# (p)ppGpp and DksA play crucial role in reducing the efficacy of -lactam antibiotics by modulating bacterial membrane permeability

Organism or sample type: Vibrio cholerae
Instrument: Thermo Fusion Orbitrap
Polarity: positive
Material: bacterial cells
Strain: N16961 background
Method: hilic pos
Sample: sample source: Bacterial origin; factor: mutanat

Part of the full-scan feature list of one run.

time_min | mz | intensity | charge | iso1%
5.59 | 347.2008 | 1.2e4 | - | -
5.59 | 380.9281 | 1.1e4 | - | -
5.59 | 384.1532 | 1.0e4 | - | -
5.59 | 220.1544 | 9.0e3 | - | -
5.59 | 256.9826 | 6.2e3 | - | -
5.59 | 143.9948 | 5.7e3 | - | -
5.59 | 992.3002 | 5.4e3 | - | -
5.59 | 108.0809 | 4.9e3 | - | -
5.59 | 636.4161 | 4.6e3 | - | -
5.59 | 248.8377 | 4.5e3 | - | -
5.59 | 248.1856 | 4.4e3 | - | -
5.62 | 285.0136 | 5.7e4 | - | -
5.62 | 322.9695 | 4.8e4 | - | -
5.62 | 70.0653 | 4.5e4 | - | -
5.62 | 191.9824 | 2.7e4 | - | -
5.62 | 99.0918 | 2.6e4 | - | -
5.62 | 396.9022 | 1.8e4 | - | -
5.62 | 269.0396 | 1.6e4 | - | -
5.62 | 98.9755 | 1.6e4 | - | -
5.62 | 162.1125 | 1.5e4 | - | -
5.62 | 130.0863 | 1.5e4 | - | -
5.62 | 176.0085 | 9.9e3 | - | -
5.62 | 84.0809 | 9.3e3 | - | -
5.62 | 470.8347 | 8.5e3 | - | -
5.62 | 222.1125 | 7.6e3 | - | -
5.62 | 454.8609 | 7.0e3 | - | -
5.62 | 211.1917 | 5.9e3 | - | -
5.65 | 263.0697 | 3.4e4 | - | -
5.65 | 204.1594 | 1.7e4 | - | -
5.65 | 227.1754 | 1.5e4 | - | -
5.65 | 316.1867 | 1.2e4 | - | -
5.65 | 142.0863 | 8.7e3 | - | -
5.68 | 260.8965 | 4.8e4 | - | -
5.68 | 334.8290 | 4.4e4 | - | -
5.68 | 206.9666 | 4.4e4 | - | -
5.68 | 318.8551 | 3.4e4 | - | -
5.68 | 296.8732 | 2.9e4 | - | -
5.68 | 244.9225 | 2.8e4 | - | -
5.68 | 336.8267 | 2.4e4 | - | -
5.68 | 394.7851 | 2.3e4 | - | -
5.68 | 392.7877 | 2.1e4 | - | -
5.68 | 406.9180 | 2.1e4 | - | -
5.68 | 466.8559 | 1.9e4 | - | -
5.68 | 468.7177 | 1.9e4 | - | -
5.68 | 410.7590 | 1.8e4 | - | -
5.68 | 203.1390 | 1.8e4 | - | -
5.68 | 408.7617 | 1.8e4 | - | -
5.68 | 444.8739 | 1.8e4 | - | -
5.68 | 142.0350 | 1.5e4 | - | -
5.68 | 280.8992 | 1.5e4 | - | -
5.68 | 320.8527 | 1.5e4 | - | -
5.68 | 482.8298 | 1.3e4 | - | -
5.68 | 244.1809 | 1.3e4 | - | -
5.68 | 390.9440 | 1.2e4 | - | -
5.68 | 428.9000 | 1.2e4 | - | -
5.68 | 174.1489 | 1.1e4 | - | -
5.68 | 542.6502 | 1.1e4 | - | -
5.68 | 302.8812 | 1.1e4 | - | -
5.68 | 262.8946 | 1.1e4 | - | -
5.68 | 340.2595 | 9.7e3 | - | -
5.68 | 558.6241 | 9.7e3 | - | -
5.68 | 616.5828 | 9.5e3 | - | -
5.68 | 486.6891 | 9.2e3 | - | -
5.68 | 301.1328 | 9.1e3 | - | -
5.68 | 376.8137 | 9.1e3 | - | -
5.68 | 540.6529 | 8.9e3 | - | -
5.68 | 278.9518 | 8.6e3 | - | -
5.68 | 556.7624 | 8.5e3 | - | -
5.68 | 452.7435 | 8.4e3 | - | -
5.68 | 921.1735 | 8.3e3 | 3 | 216
5.68 | 361.8480 | 7.2e3 | - | -
5.68 | 618.5799 | 7.0e3 | - | -
5.68 | 228.9487 | 6.9e3 | - | -
5.68 | 338.9815 | 6.8e3 | - | -
5.68 | 378.8111 | 6.7e3 | - | -
5.68 | 412.7566 | 6.2e3 | - | -
5.68 | 282.8967 | 6.1e3 | - | -
5.68 | 282.9528 | 5.9e3 | - | -
5.68 | 556.6267 | 5.9e3 | - | -
5.71 | 158.0924 | 4.2e4 | - | -
5.71 | 86.0966 | 3.9e4 | - | -
5.71 | 228.1707 | 3.9e4 | - | -
5.71 | 180.9784 | 1.4e4 | - | -
5.71 | 166.1339 | 1.3e4 | - | -
5.71 | 298.8705 | 1.3e4 | - | -
5.71 | 484.6918 | 1.2e4 | - | -
5.71 | 227.2230 | 1.2e4 | - | -
5.71 | 175.1077 | 9.5e3 | - | -
5.71 | 167.0485 | 9.2e3 | - | -
5.71 | 526.6762 | 8.5e3 | - | -
5.71 | 544.6476 | 8.5e3 | - | -
5.71 | 199.0012 | 7.9e3 | - | -
5.71 | 127.0503 | 7.4e3 | - | -
5.71 | 560.6213 | 7.3e3 | - | -
5.71 | 220.9015 | 7.2e3 | - | -
5.71 | 329.1726 | 5.8e3 | - | -
5.71 | 116.9860 | 4.8e3 | - | -
5.71 | 346.8149 | 4.8e3 | - | -
5.71 | 393.1157 | 4.4e3 | - | -
5.74 | 234.9172 | 6.6e4 | - | -
5.74 | 200.0230 | 6.5e4 | 1 | 8
5.74 | 165.0509 | 5.5e4 | - | -
5.74 | 196.9524 | 3.5e4 | - | -
5.74 | 278.9555 | 1.4e4 | - | -
5.74 | 154.0050 | 1.0e4 | - | -
5.74 | 220.9414 | 8.9e3 | - | -
5.74 | 246.8405 | 8.2e3 | - | -
5.74 | 251.2047 | 7.8e3 | - | -
5.74 | 183.0615 | 7.6e3 | - | -
5.74 | 231.2180 | 7.4e3 | - | -
5.74 | 112.9785 | 6.7e3 | - | -
5.74 | 191.8871 | 6.7e3 | - | -
5.74 | 318.7247 | 5.6e3 | - | -
5.74 | 172.1526 | 5.5e3 | - | -
5.74 | 343.2246 | 5.0e3 | - | -
5.74 | 145.0972 | 4.7e3 | - | -
5.74 | 117.1136 | 4.5e3 | - | -
5.77 | 294.9294 | 3.4e4 | - | -
5.77 | 236.9153 | 1.7e4 | - | -
5.77 | 206.0482 | 1.6e4 | - | -
5.77 | 200.0917 | 1.3e4 | - | -
5.77 | 199.0390 | 1.1e4 | - | -
5.77 | 314.9880 | 1.1e4 | - | -
5.77 | 217.1183 | 9.2e3 | - | -
5.77 | 118.1227 | 9.1e3 | - | -
5.77 | 340.6855 | 9.1e3 | - | -
5.77 | 175.1635 | 8.4e3 | - | -
5.77 | 120.1020 | 8.3e3 | - | -
5.77 | 129.1387 | 7.9e3 | - | -
5.77 | 332.8942 | 7.8e3 | - | -
5.77 | 287.7799 | 7.6e3 | - | -
5.77 | 169.0374 | 7.4e3 | - | -
5.77 | 302.7507 | 6.9e3 | - | -
5.77 | 244.7921 | 6.3e3 | - | -
5.77 | 306.2640 | 5.2e3 | - | -
5.77 | 483.0760 | 5.1e3 | - | -
5.77 | 172.9079 | 5.0e3 | - | -
5.77 | 376.6836 | 4.7e3 | - | -
5.77 | 235.1904 | 4.6e3 | - | -
5.77 | 237.9789 | 4.6e3 | - | -
5.80 | 120.9663 | 2.2e4 | - | -
5.80 | 242.7948 | 1.3e4 | - | -
5.80 | 229.1547 | 1.1e4 | - | -
5.80 | 618.4444 | 9.8e3 | - | -
5.80 | 98.9190 | 8.3e3 | - | -
5.80 | 528.5379 | 8.2e3 | - | -
5.80 | 270.8849 | 7.3e3 | - | -
5.80 | 347.7358 | 7.2e3 | - | -
5.80 | 530.5349 | 6.1e3 | - | -
5.80 | 299.0140 | 6.0e3 | - | -
5.80 | 264.1806 | 5.3e3 | - | -
5.83 | 236.1493 | 4.0e4 | - | -
5.83 | 534.2772 | 3.0e4 | - | -
5.83 | 146.1652 | 1.6e4 | - | -
5.83 | 209.1285 | 1.5e4 | - | -
5.83 | 344.2657 | 1.4e4 | - | -
5.83 | 274.1052 | 1.3e4 | - | -
5.83 | 362.1923 | 1.2e4 | - | -
5.83 | 195.1208 | 1.2e4 | - | -
5.83 | 202.9693 | 8.8e3 | - | -
5.83 | 199.2057 | 8.7e3 | - | -
5.83 | 316.9204 | 8.4e3 | - | -
5.83 | 184.0455 | 8.2e3 | - | -
5.83 | 243.1340 | 8.1e3 | - | -
5.83 | 316.7274 | 6.6e3 | - | -
5.83 | 384.6963 | 5.6e3 | - | -
5.83 | 254.9110 | 5.0e3 | - | -
5.83 | 376.6778 | 4.9e3 | - | -
5.83 | 200.1838 | 4.7e3 | - | -
5.86 | 141.1135 | 3.3e4 | - | -
5.86 | 147.0765 | 1.9e4 | - | -
5.86 | 354.0789 | 1.4e4 | - | -
5.86 | 169.1336 | 1.3e4 | - | -
5.86 | 104.9924 | 1.3e4 | - | -
5.86 | 260.1857 | 1.0e4 | - | -
5.86 | 178.0355 | 8.3e3 | - | -
5.86 | 543.4859 | 7.4e3 | - | -
5.86 | 168.8622 | 6.9e3 | - | -
5.86 | 221.1384 | 5.6e3 | - | -
5.86 | 115.0867 | 5.3e3 | - | -
5.89 | 218.9432 | 4.9e4 | - | -
5.89 | 207.0975 | 4.7e4 | - | -
5.89 | 160.9014 | 3.0e4 | - | -
5.89 | 251.9672 | 2.2e4 | - | -
5.89 | 297.2399 | 1.6e4 | - | -
5.89 | 246.9382 | 1.6e4 | - | -
5.89 | 213.2074 | 1.2e4 | - | -
5.89 | 336.8447 | 1.2e4 | - | -
5.89 | 178.9508 | 1.1e4 | - | -
5.89 | 224.9562 | 1.0e4 | - | -
5.89 | 78.9558 | 8.5e3 | - | -
5.89 | 882.1901 | 7.5e3 | - | -
5.89 | 203.0855 | 6.9e3 | - | -
5.89 | 116.0166 | 6.2e3 | - | -
5.89 | 132.1496 | 5.9e3 | - | -
5.89 | 289.2374 | 5.9e3 | - | -
5.89 | 200.1281 | 5.4e3 | - | -
5.89 | 224.1282 | 5.2e3 | - | -
5.89 | 685.2036 | 4.6e3 | - | -
5.92 | 259.0925 | 6.5e4 | - | -
5.92 | 335.0043 | 4.0e4 | - | -
5.92 | 94.9297 | 3.8e4 | - | -
5.92 | 223.1189 | 2.8e4 | - | -
5.92 | 824.1201 | 1.9e4 | - | -
5.92 | 319.0303 | 1.9e4 | - | -
5.92 | 262.9121 | 1.8e4 | 3 | 38
5.92 | 275.1601 | 1.7e4 | - | -
5.92 | 372.9601 | 1.7e4 | - | -
5.92 | 542.0683 | 1.4e4 | - | -
5.92 | 191.1025 | 1.4e4 | - | -
5.92 | 178.8734 | 1.3e4 | - | -
5.92 | 233.1496 | 1.3e4 | - | -
5.92 | 248.1856 | 8.4e3 | - | -
5.92 | 96.9278 | 7.0e3 | - | -
5.92 | 199.1917 | 6.8e3 | - | -
5.92 | 388.3422 | 5.6e3 | - | -
5.92 | 118.0944 | 5.2e3 | - | -
5.92 | 162.8995 | 4.7e3 | - | -
5.92 | 128.0707 | 4.6e3 | - | -
5.95 | 176.8753 | 5.8e4 | - | -
5.95 | 235.1441 | 4.4e4 | 1 | 21
5.95 | 139.0979 | 3.8e4 | - | -
5.95 | 392.9675 | 3.7e4 | - | -
5.95 | 848.0891 | 2.2e4 | - | -
5.95 | 344.0911 | 1.8e4 | - | -
5.95 | 348.1766 | 1.8e4 | - | -
5.95 | 299.1004 | 1.7e4 | - | -
5.95 | 392.9850 | 1.7e4 | - | -
5.95 | 396.9630 | 1.6e4 | - | -
5.95 | 337.0563 | 1.4e4 | - | -
5.95 | 226.8208 | 7.6e3 | - | -
5.95 | 163.0713 | 7.4e3 | - | -
5.95 | 255.1339 | 6.1e3 | - | -
5.95 | 144.9275 | 5.9e3 | - | -
5.95 | 282.2793 | 5.5e3 | - | -
5.95 | 300.7534 | 5.4e3 | - | -
5.98 | 806.0789 | 3.0e4 | - | -
5.98 | 246.1812 | 2.8e4 | - | -
5.98 | 359.0072 | 2.8e4 | - | -
5.98 | 318.1660 | 2.3e4 | - | -
5.98 | 390.9881 | 2.1e4 | - | -
5.98 | 394.9645 | 1.7e4 | - | -
5.98 | 854.1592 | 1.5e4 | - | -
5.98 | 356.1219 | 7.0e3 | - | -
5.98 | 375.1874 | 6.7e3 | - | -
5.98 | 306.3003 | 5.4e3 | - | -
6.01 | 673.9468 | 6.6e4 | - | -
6.01 | 199.1567 | 5.0e4 | 2 | 25
6.01 | 718.0661 | 5.0e4 | - | -
6.01 | 220.0816 | 4.5e4 | - | -
6.01 | 657.9727 | 4.5e4 | - | -
6.01 | 276.1079 | 3.9e4 | - | -
6.01 | 397.3062 | 2.8e4 | - | -
6.01 | 117.1023 | 1.8e4 | - | -
6.01 | 334.1610 | 1.2e4 | - | -
6.01 | 574.0588 | 1.1e4 | - | -
6.01 | 358.1973 | 9.3e3 | - | -
6.01 | 151.0965 | 6.3e3 | - | -
6.01 | 361.1719 | 5.6e3 | - | -
6.01 | 99.1169 | 4.9e3 | - | -
6.03 | 261.9281 | 2.6e4 | - | -
6.03 | 923.7122 | 2.5e4 | - | -
6.03 | 556.0247 | 1.7e4 | - | -
6.03 | 245.9542 | 1.7e4 | - | -
6.03 | 256.0928 | 1.6e4 | - | -
6.03 | 923.2109 | 9.1e3 | - | -
6.03 | 176.0919 | 6.7e3 | - | -
6.06 | 371.0255 | 6.4e4 | - | -
6.06 | 446.9373 | 5.7e4 | - | -
6.06 | 500.0579 | 5.4e4 | - | -
6.06 | 668.0268 | 5.4e4 | - | -
6.06 | 630.0710 | 5.2e4 | - | -
6.06 | 457.1120 | 4.1e4 | - | -
6.06 | 648.2724 | 4.1e4 | - | -
6.06 | 225.9704 | 3.8e4 | - | -
6.06 | 148.0806 | 3.7e4 | - | -
6.06 | 193.1183 | 3.6e4 | - | -
6.06 | 148.0379 | 3.5e4 | - | -
6.06 | 355.0515 | 3.5e4 | - | -
6.06 | 189.1234 | 3.4e4 | - | -
6.06 | 333.0607 | 3.3e4 | - | -
6.06 | 558.0634 | 3.1e4 | - | -
6.06 | 530.0685 | 2.8e4 | - | -
6.06 | 923.4609 | 2.7e4 | 2 | 60
6.06 | 258.0375 | 2.6e4 | - | -
6.06 | 227.0339 | 2.2e4 | - | -
6.06 | 192.0244 | 2.1e4 | - | -
6.06 | 686.2280 | 2.1e4 | - | -
6.06 | 559.0950 | 2.1e4 | - | -
6.06 | 313.0909 | 2.0e4 | - | -
6.06 | 290.1347 | 1.6e4 | - | -
6.06 | 300.0482 | 1.5e4 | - | -
6.06 | 518.0693 | 1.4e4 | - | -
6.06 | 192.1595 | 1.4e4 | - | -
6.06 | 274.1398 | 1.3e4 | - | -
6.06 | 486.0424 | 1.2e4 | - | -
6.06 | 138.0551 | 1.1e4 | - | -
6.06 | 516.0530 | 6.6e3 | - | -
6.09 | 346.0471 | 5.3e4 | - | -
6.09 | 187.1078 | 4.4e4 | - | -
6.09 | 131.0340 | 3.2e4 | - | -
6.09 | 132.0768 | 3.0e4 | - | -
6.09 | 177.0870 | 2.8e4 | - | -
6.09 | 273.1810 | 2.5e4 | - | -
6.09 | 212.8423 | 2.5e4 | - | -
6.09 | 200.1757 | 2.5e4 | - | -
6.09 | 213.0983 | 2.3e4 | - | -
6.09 | 344.1817 | 2.1e4 | - | -
6.09 | 712.2440 | 1.7e4 | - | -
6.09 | 134.0813 | 1.5e4 | - | -
6.09 | 332.1817 | 1.2e4 | - | -
6.09 | 85.0285 | 1.2e4 | - | -
6.09 | 117.0659 | 1.0e4 | - | -
6.09 | 180.0768 | 7.4e3 | - | -
6.09 | 256.2635 | 6.5e3 | - | -
6.12 | 231.0975 | 6.6e4 | - | -
6.12 | 157.0608 | 5.9e4 | - | -
6.12 | 213.1234 | 5.9e4 | 1 | 14
6.12 | 605.0183 | 5.0e4 | - | -
6.12 | 405.0096 | 4.3e4 | - | -
6.12 | 300.0593 | 4.2e4 | - | -
6.12 | 584.4383 | 4.0e4 | 1 | 35
6.12 | 918.1455 | 3.8e4 | - | -
6.12 | 476.1876 | 3.7e4 | - | -
6.12 | 159.0765 | 3.0e4 | - | -
6.12 | 262.1034 | 2.8e4 | - | -
6.12 | 576.0740 | 2.8e4 | - | -
6.12 | 469.2771 | 2.4e4 | - | -
6.12 | 339.2392 | 2.2e4 | - | -
6.12 | 691.1025 | 2.1e4 | - | -
6.12 | 897.2164 | 2.0e4 | - | -
6.12 | 315.1089 | 1.9e4 | - | -
6.12 | 480.1284 | 1.8e4 | - | -
6.12 | 74.0602 | 1.8e4 | - | -
6.12 | 568.1379 | 1.3e4 | - | -
6.12 | 376.1018 | 1.1e4 | - | -
6.12 | 306.0755 | 9.5e3 | - | -
6.12 | 146.0812 | 9.3e3 | - | -
6.12 | 268.1040 | 5.3e3 | - | -
6.15 | 728.2270 | 6.2e4 | - | -
6.15 | 162.1125 | 5.5e4 | - | -
6.15 | 620.1000 | 5.3e4 | - | -
6.15 | 180.0866 | 5.0e4 | - | -
6.15 | 325.1130 | 4.6e4 | - | -
6.15 | 472.0963 | 3.3e4 | - | -
6.15 | 276.1191 | 3.3e4 | - | -
6.15 | 144.0656 | 3.1e4 | - | -
6.15 | 343.1236 | 2.7e4 | - | -
6.15 | 483.9939 | 2.3e4 | - | -
6.15 | 257.1861 | 2.2e4 | - | -
6.15 | 808.3572 | 2.2e4 | - | -
6.15 | 331.0538 | 1.9e4 | - | -
6.15 | 304.1504 | 1.5e4 | - | -
6.15 | 766.1830 | 1.5e4 | - | -
6.15 | 134.0449 | 1.5e4 | - | -
6.15 | 727.0766 | 1.3e4 | - | -
6.15 | 658.0553 | 1.2e4 | - | -
6.15 | 253.1296 | 1.1e4 | - | -
6.15 | 288.1555 | 7.8e3 | - | -
6.15 | 766.1011 | 6.1e3 | - | -
6.18 | 306.1296 | 3.9e4 | - | -
6.18 | 695.1334 | 3.9e4 | - | -
6.18 | 349.0675 | 3.9e4 | - | -
6.18 | 621.8419 | 3.7e4 | 2 | 71
6.18 | 129.0659 | 3.3e4 | - | -
6.18 | 315.0590 | 3.2e4 | - | -
6.18 | 266.0884 | 3.1e4 | - | -
6.18 | 291.1187 | 2.9e4 | - | -
6.18 | 382.1722 | 1.5e4 | - | -
6.18 | 455.0121 | 1.5e4 | - | -
6.18 | 370.0314 | 1.5e4 | - | -
6.18 | 164.0567 | 1.4e4 | - | -
6.18 | 731.2464 | 1.3e4 | - | -
6.18 | 346.1611 | 1.3e4 | - | -
6.18 | 590.0898 | 1.2e4 | - | -
6.18 | 444.0316 | 1.1e4 | - | -
6.18 | 542.0665 | 7.8e3 | - | -
6.21 | 285.1194 | 6.2e4 | - | -
6.21 | 423.9823 | 5.2e4 | - | -
6.21 | 288.2031 | 4.7e4 | - | -
6.21 | 370.0524 | 4.4e4 | 1 | 13
6.21 | 484.1167 | 4.4e4 | - | -
6.21 | 640.0454 | 3.3e4 | - | -
6.21 | 362.9991 | 3.0e4 | - | -
6.21 | 331.0450 | 2.8e4 | - | -
6.21 | 558.0400 | 2.7e4 | - | -
6.21 | 408.0083 | 2.6e4 | - | -
6.21 | 336.1402 | 2.4e4 | - | -
6.21 | 342.0699 | 1.7e4 | - | -
6.21 | 97.0285 | 1.6e4 | - | -
6.21 | 710.0623 | 1.6e4 | - | -
6.21 | 595.9959 | 1.5e4 | - | -
6.21 | 132.0656 | 1.5e4 | - | -
6.21 | 535.0129 | 1.5e4 | - | -
6.21 | 246.1099 | 1.5e4 | - | -
6.21 | 672.1062 | 1.4e4 | - | -
6.21 | 257.0535 | 1.4e4 | - | -
6.21 | 137.0589 | 1.3e4 | - | -
6.21 | 522.0724 | 1.1e4 | - | -
6.21 | 76.0395 | 1.1e4 | - | -
